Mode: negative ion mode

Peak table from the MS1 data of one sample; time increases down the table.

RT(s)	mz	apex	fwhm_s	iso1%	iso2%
4	118.992	5.8e0	3	-	-
5	235.918	5.1e0	5	-	-
5	350.837	5.1e0	5	-	-
6	159.903	6.1e0	3	-	-
6	112.986	6.1e0	4	-	-
7	173.876	1.4e1	3	-	-
7	336.854	6.1e0	7	-	-
8	134.994	1.1e1	6	-	-
8	145.931	8.1e0	7	-	-
8	176.851	5.7e0	4	-	-
8	150.921	5.1e0	8	-	-
8	156.901	6.1e0	4	-	-
8	105.944	5.1e0	4	-	-
9	103.917	1.0e1	4	-	-
9	170.872	5.8e0	4	-	-
10	206.980	2.3e1	5	-	-
10	144.898	5.9e0	3	-	-
10	117.936	7.1e0	5	-	-
11	146.942	1.7e1	8	-	-
11	125.879	5.1e0	4	-	-
12	217.864	1.7e1	3	-	-
12	159.900	1.1e1	4	-	-
12	190.933	2.0e1	7	-	-
13	263.876	1.0e1	8	-	-
13	307.855	7.1e0	4	-	-
14	218.875	1.1e1	4	-	-
15	206.983	2.6e1	5	-	-
16	137.011	4.3e1	15	-	-
16	352.860	1.2e1	4	-	-
16	162.896	1.1e1	3	-	-
16	158.902	5.1e0	5	-	-
17	118.998	1.0e1	10	-	-
17	164.897	7.1e0	2	-	-
17	147.900	7.1e0	4	-	-
17	165.916	6.0e0	5	-	-
18	162.983	1.6e1	7	-	-
18	178.979	1.1e1	5	-	-
19	103.926	1.3e1	8	-	-
20	180.908	8.1e0	4	-	-
21	176.843	5.1e0	3	-	-
21	156.899	7.1e0	7	-	-
21	278.863	5.1e0	3	-	-
22	146.940	2.2e1	4	-	-
23	102.950	2.6e1	6	-	-
23	206.976	2.4e1	12	-	-
23	145.933	1.1e1	7	-	-
23	262.860	9.1e0	4	-	-
23	190.932	1.6e1	7	-	-
23	118.994	1.0e1	4	-	-
23	160.897	8.8e0	5	-	-
24	101.941	5.1e0	3	-	-
24	159.899	1.0e1	8	-	-
24	210.961	7.1e0	4	-	-
26	178.984	1.5e1	4	-	-
26	174.881	7.1e0	5	-	-
26	156.894	5.9e0	4	-	-
27	173.875	2.1e1	8	-	-
27	112.990	5.7e0	10	-	-
28	183.019	1.6e1	14	-	-
28	103.923	1.3e1	4	-	-
28	152.898	5.1e0	13	-	-
29	190.928	2.0e1	4	-	-
30	137.012	4.5e1	22	-	-
30	263.872	7.1e0	5	-	-
32	469.799	8.3e0	7	-	-
32	134.991	9.1e0	4	-	-
34	150.920	7.1e0	6	-	-
35	103.925	1.1e1	6	-	-
37	116.932	2.1e1	16	-	-
37	161.907	5.6e0	5	-	-
37	173.877	1.6e1	6	-	-
39	146.942	1.8e1	3	-	-
39	159.897	7.1e0	7	-	-
39	115.923	6.1e0	3	-	-
40	162.983	1.9e1	5	-	-
40	162.987	1.6e1	17	-	-
41	102.952	2.7e1	8	-	-
41	159.901	1.0e1	5	-	-
42	231.922	2.4e1	4	-	-
43	858.833	5.8e1	3	72	-
43	550.855	1.2e1	3	-	-
43	115.993	6.5e1	4	-	-
43	116.989	6.1e1	5	-	-
43	731.871	6.1e1	2	70	-
43	244.962	5.6e1	3	-	-
43	861.840	4.7e1	3	-	-
43	876.819	4.7e1	2	-	-
43	634.880	4.6e1	5	-	-
43	1006.782	2.5e1	2	-	-
43	543.863	1.9e1	3	-	-
43	198.962	1.6e1	4	-	-
43	604.814	8.1e0	3	-	-
44	976.818	2.8e1	3	-	-
44	992.776	2.6e1	4	-	-
44	664.832	2.4e1	3	-	-
44	102.992	2.4e1	3	-	-
44	1020.744	2.0e1	3	-	-
44	779.810	1.9e1	3	-	-
44	176.962	1.1e1	3	-	-
44	428.923	3.3e1	3	-	-
